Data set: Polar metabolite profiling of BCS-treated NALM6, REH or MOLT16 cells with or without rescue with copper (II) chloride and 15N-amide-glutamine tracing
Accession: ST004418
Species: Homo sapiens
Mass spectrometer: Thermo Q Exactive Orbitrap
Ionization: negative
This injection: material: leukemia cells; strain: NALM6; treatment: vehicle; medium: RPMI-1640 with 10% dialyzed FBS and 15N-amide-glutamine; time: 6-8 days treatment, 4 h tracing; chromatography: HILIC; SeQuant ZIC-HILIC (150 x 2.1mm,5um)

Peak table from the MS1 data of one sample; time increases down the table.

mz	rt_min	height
113.997	7.33	2.0e5
188.021	7.33	1.9e5
305.072	7.33	1.7e5
381.970	7.33	1.6e5
219.016	7.33	1.6e5
169.016	7.33	1.5e5
423.059	7.33	1.4e5
319.067	7.33	1.4e5
171.043	7.33	1.3e5
435.060	7.33	1.2e5
479.004	7.33	1.2e5
315.017	7.35	3.7e5
307.068	7.35	3.3e5
334.991	7.35	1.4e5
187.099	7.35	5.4e5
593.960	7.35	4.9e5
231.052	7.35	3.7e5
152.997	7.35	3.2e5
373.022	7.35	3.1e5
201.053	7.35	2.3e5
191.011	7.35	2.0e5
273.062	7.35	2.0e5
101.061	7.35	1.8e5
431.095	7.35	1.7e5
406.993	7.35	1.6e5
270.102	7.35	1.5e5
97.041	7.35	1.4e5
139.991	7.35	1.4e5
316.739	7.35	1.3e5
274.481	7.38	2.1e5
131.000	7.38	1.9e5
231.990	7.38	1.9e5
231.983	7.38	1.6e5
217.017	7.38	1.3e5
105.020	7.40	1.3e6
405.029	7.40	6.4e5
278.013	7.40	4.0e5
152.037	7.40	2.6e5
343.029	7.40	1.6e5
96.009	7.40	1.3e5
296.476	7.42	2.2e5
85.030	7.43	1.9e6
126.907	7.43	7.2e5
322.004	7.43	7.0e5
112.990	7.43	6.9e5
393.038	7.43	5.5e5
219.052	7.43	3.9e5
156.014	7.43	3.8e5
317.052	7.43	2.0e5
151.063	7.43	1.9e5
319.988	7.43	1.8e5
298.003	7.43	1.7e5
465.070	7.43	1.6e5
293.998	7.43	1.3e5
514.031	7.43	1.3e5
242.029	7.48	1.6e6
265.057	7.48	1.0e6
228.997	7.48	4.7e5
475.071	7.48	1.9e5
227.203	7.48	1.7e5
784.151	7.48	1.7e5
137.026	7.48	1.6e5
244.025	7.48	1.5e5
461.075	7.50	1.8e6
289.029	7.50	1.7e6
135.032	7.50	1.4e6
245.040	7.50	5.5e5
123.017	7.50	5.1e5
460.079	7.50	4.4e5
113.026	7.50	4.0e5
114.021	7.50	2.0e5
140.037	7.50	1.3e5
157.088	7.50	1.3e5
153.993	7.50	1.2e5
350.976	7.52	1.9e6
397.042	7.52	1.1e6
790.939	7.52	8.1e5
155.994	7.52	4.3e5
273.977	7.52	4.2e5
196.980	7.52	4.0e5
287.059	7.52	3.4e5
164.990	7.52	2.6e5
232.974	7.52	2.5e5
231.990	7.52	2.3e5
260.981	7.52	2.2e5
260.988	7.52	2.2e5
230.991	7.52	2.1e5
243.032	7.52	2.1e5
189.092	7.52	1.9e5
257.968	7.52	1.9e5
244.047	7.52	1.7e5
227.006	7.52	1.6e5
257.996	7.52	1.5e5
242.982	7.52	1.5e5
233.982	7.52	1.5e5
153.994	7.52	1.4e5
197.978	7.52	1.4e5
82.041	7.52	1.3e5
391.572	7.52	1.2e5
180.068	7.55	2.4e6
167.006	7.55	1.3e6
453.089	7.55	4.9e5
275.041	7.55	4.3e5
247.047	7.55	2.7e5
183.001	7.55	1.5e5
293.052	7.57	5.5e5
365.036	7.57	3.7e5
375.075	7.57	2.1e6
243.052	7.57	6.6e5
112.990	7.57	6.4e5
189.023	7.57	5.3e5
153.021	7.57	4.4e5
531.117	7.57	4.2e5
215.021	7.57	3.6e5
355.053	7.57	2.8e5
487.095	7.57	1.9e5
125.026	7.57	1.7e5
183.014	7.57	1.6e5
469.084	7.57	1.5e5
200.999	7.57	1.5e5
530.121	7.59	1.3e5
106.042	7.60	5.7e5
374.078	7.60	3.9e5
91.030	7.60	2.5e5
105.024	7.60	2.4e5
104.992	7.60	1.7e5
208.994	7.60	1.7e5
261.076	7.60	1.3e5
99.009	7.62	1.5e6
106.024	7.62	9.9e5
83.014	7.62	3.8e5
107.025	7.62	2.9e5
297.047	7.62	2.8e5
105.016	7.62	2.7e5
105.023	7.62	2.1e5
144.032	7.62	1.8e5
105.049	7.62	1.8e5
253.003	7.62	1.4e5
214.037	7.65	1.7e5
476.086	7.67	4.7e5
479.086	7.67	2.9e5
304.036	7.70	1.3e6
320.044	7.70	1.1e6
286.920	7.70	2.0e5
131.017	7.70	1.8e5
151.998	7.70	1.7e5
226.997	7.70	1.4e5
105.049	7.70	1.2e5
319.047	7.72	2.8e5
88.988	7.72	6.4e5
323.043	7.72	6.0e5
233.048	7.72	3.9e5
131.019	7.72	3.2e5
475.090	7.72	1.6e5
474.087	7.72	1.5e5
229.987	7.75	1.2e6
273.977	7.75	2.7e5
303.975	7.75	2.1e5
351.979	7.75	1.6e5
260.981	7.75	1.4e5
189.053	7.77	3.3e5
135.032	7.80	1.6e6
111.010	7.80	1.6e6
257.031	7.80	1.4e6
87.009	7.80	1.3e6
118.016	7.80	6.3e5
71.014	7.80	4.9e5
130.024	7.80	4.5e5
183.031	7.80	2.5e5
96.978	7.80	2.3e5
229.036	7.80	1.8e5
486.111	7.80	1.4e5
157.016	7.80	1.4e5
425.058	7.82	1.7e5
401.058	7.82	4.4e5
74.025	7.82	3.6e5
151.998	7.82	3.2e5
172.959	7.82	2.5e5
220.036	7.82	2.3e5
225.041	7.82	2.0e5
575.107	7.82	1.7e5
213.079	7.82	1.5e5
286.057	7.82	1.4e5
294.010	7.82	1.3e5
381.032	7.84	2.8e5
162.042	7.85	1.3e6
419.066	7.85	3.0e5
364.053	7.85	2.7e5
408.047	7.85	2.5e5
291.009	7.85	2.3e5
294.084	7.85	2.2e5
372.972	7.85	1.9e5
170.011	7.85	1.4e5
323.063	7.87	1.8e6
209.031	7.87	1.1e6
259.046	7.87	5.5e5
192.053	7.87	5.5e5
218.031	7.87	5.4e5
398.058	7.87	5.1e5
141.021	7.87	4.8e5
130.024	7.87	4.6e5
305.052	7.87	4.0e5
304.049	7.87	3.6e5
166.056	7.87	3.0e5
249.043	7.87	2.7e5
404.045	7.87	2.4e5
422.005	7.87	2.4e5
148.035	7.87	2.3e5
424.055	7.87	2.3e5
132.032	7.87	2.2e5
185.988	7.87	1.9e5
616.087	7.87	1.8e5
373.022	7.87	1.5e5
190.028	7.87	1.3e5
406.044	7.89	1.1e6
409.044	7.89	8.2e5
586.993	7.89	8.1e5
505.066	7.89	3.3e5
408.060	7.89	3.1e5
523.076	7.89	1.8e5
625.950	7.89	1.8e5
245.031	7.89	1.7e5
790.938	7.90	1.1e6
390.050	7.90	9.9e5
382.064	7.90	6.8e5
229.977	7.90	4.8e5
403.033	7.90	1.5e5
217.017	7.90	1.5e5
207.031	7.90	1.5e5
129.032	7.92	2.3e5
325.998	7.94	2.3e5
103.004	7.95	9.8e5
262.057	7.95	2.3e5
93.035	7.95	1.5e5
403.061	7.97	1.2e6
112.990	7.97	5.0e5
303.037	7.97	3.7e5
405.048	7.97	3.0e5
389.054	7.97	2.4e5
409.026	7.97	2.1e5
391.054	7.97	1.6e5
504.083	7.97	1.5e5
164.058	7.97	1.4e5
232.047	7.97	1.4e5
377.073	7.97	1.3e5
224.003	7.97	1.2e5
133.016	8.00	1.4e6
201.042	8.00	6.8e5
381.079	8.00	4.2e5
159.031	8.00	3.9e5
151.998	8.00	3.7e5
234.063	8.00	2.8e5
192.041	8.00	2.3e5
383.066	8.00	1.4e5
135.947	8.00	1.4e5
364.070	8.00	1.3e5
171.104	8.00	1.2e5
277.038	8.02	1.6e6
362.054	8.02	8.6e5
433.080	8.02	5.6e5
477.070	8.02	5.0e5
331.049	8.02	4.2e5
276.041	8.02	4.2e5
346.079	8.02	3.1e5
336.075	8.02	2.0e5
379.053	8.02	1.7e5
334.058	8.02	1.5e5
381.049	8.07	1.9e6
362.042	8.07	1.7e6
378.049	8.07	1.4e6
191.040	8.07	1.2e6
377.053	8.07	4.5e5
375.038	8.07	3.9e5
98.025	8.07	3.5e5
165.021	8.07	3.1e5
361.058	8.07	2.6e5
132.058	8.07	2.0e5
379.033	8.07	1.8e5
278.041	8.07	1.8e5
333.028	8.07	1.8e5
393.050	8.07	1.5e5
432.084	8.07	1.4e5
476.073	8.07	1.4e5
495.081	8.07	1.3e5
80.965	8.10	1.3e6
154.016	8.10	9.5e5
86.025	8.10	4.6e5
204.052	8.10	2.2e5
112.990	8.12	5.4e5
376.051	8.12	4.8e5
81.046	8.12	3.7e5
219.176	8.12	2.0e5
222.063	8.12	1.9e5
254.699	8.12	1.8e5
143.073	8.12	1.4e5
325.042	8.12	1.3e5
100.004	8.12	1.2e5
345.028	8.12	1.2e5
403.556	8.14	3.1e5
351.038	8.14	1.3e5
229.987	8.14	2.1e6
274.001	8.14	9.0e5
275.014	8.14	8.8e5
276.988	8.14	7.9e5
350.976	8.14	6.6e5
122.993	8.14	6.5e5
380.053	8.14	6.0e5
273.977	8.14	5.7e5
228.014	8.14	5.5e5
380.065	8.14	5.3e5
242.177	8.14	5.2e5
275.980	8.14	5.1e5
293.176	8.14	4.9e5
586.993	8.14	4.9e5
260.994	8.14	4.6e5
394.992	8.14	4.1e5
303.975	8.14	3.8e5
394.944	8.14	3.4e5
261.981	8.14	2.5e5
226.019	8.14	2.4e5
422.997	8.14	2.4e5
123.058	8.14	2.3e5
171.069	8.14	2.2e5
366.987	8.14	2.2e5
808.120	8.14	2.0e5
185.113	8.14	2.0e5
120.058	8.14	1.9e5
269.040	8.14	1.8e5
395.000	8.14	1.7e5
145.053	8.14	1.7e5
118.043	8.14	1.4e5
124.053	8.14	1.3e5
363.997	8.14	1.2e5
212.076	8.17	1.3e6
291.054	8.17	1.2e6
91.022	8.17	4.0e5
335.064	8.17	3.3e5
290.057	8.17	3.1e5
247.064	8.17	2.6e5
266.999	8.17	2.6e5
402.992	8.17	2.0e5
315.034	8.17	1.9e5
332.044	8.17	1.9e5
335.208	8.17	1.5e5
164.040	8.17	1.4e5
124.042	8.17	1.2e5
87.009	8.19	1.3e6
99.009	8.19	1.3e6
136.042	8.19	6.2e5
168.014	8.19	5.3e5
71.014	8.19	4.4e5
82.030	8.19	2.9e5
131.036	8.19	2.0e5
396.971	8.19	2.0e5
230.068	8.19	1.2e5
229.987	8.22	8.5e5
163.018	8.22	7.1e5
350.976	8.22	7.0e5
373.071	8.22	6.3e5
109.042	8.22	5.5e5
110.026	8.22	5.3e5
173.083	8.22	4.0e5
189.022	8.22	3.6e5
274.001	8.22	2.9e5
229.959	8.22	2.7e5
275.980	8.22	2.4e5
126.021	8.22	2.2e5
393.080	8.22	2.1e5
256.237	8.22	2.1e5
379.068	8.22	1.9e5
303.975	8.22	1.5e5
112.014	8.22	1.5e5
273.977	8.22	1.4e5
427.054	8.22	1.3e5
157.088	8.22	1.3e5
367.070	8.24	5.3e5
353.090	8.24	1.2e5
195.052	8.24	1.4e6
365.084	8.24	1.0e6
219.052	8.24	3.5e5
106.997	8.24	3.5e5
246.062	8.24	3.1e5
366.073	8.24	1.7e5
157.063	8.24	1.4e5
275.022	8.24	1.4e5
370.017	8.24	1.3e5
121.042	8.24	1.3e5
446.991	8.26	3.1e5
305.025	8.26	2.0e5
181.073	8.27	5.3e5
345.076	8.27	2.2e5
375.086	8.27	1.8e5
293.069	8.27	1.8e5
231.033	8.27	1.2e5
112.990	8.29	3.9e5
105.009	8.29	3.0e5
355.052	8.32	2.5e6
316.991	8.32	2.0e6
339.074	8.32	2.0e6
299.062	8.32	1.9e6
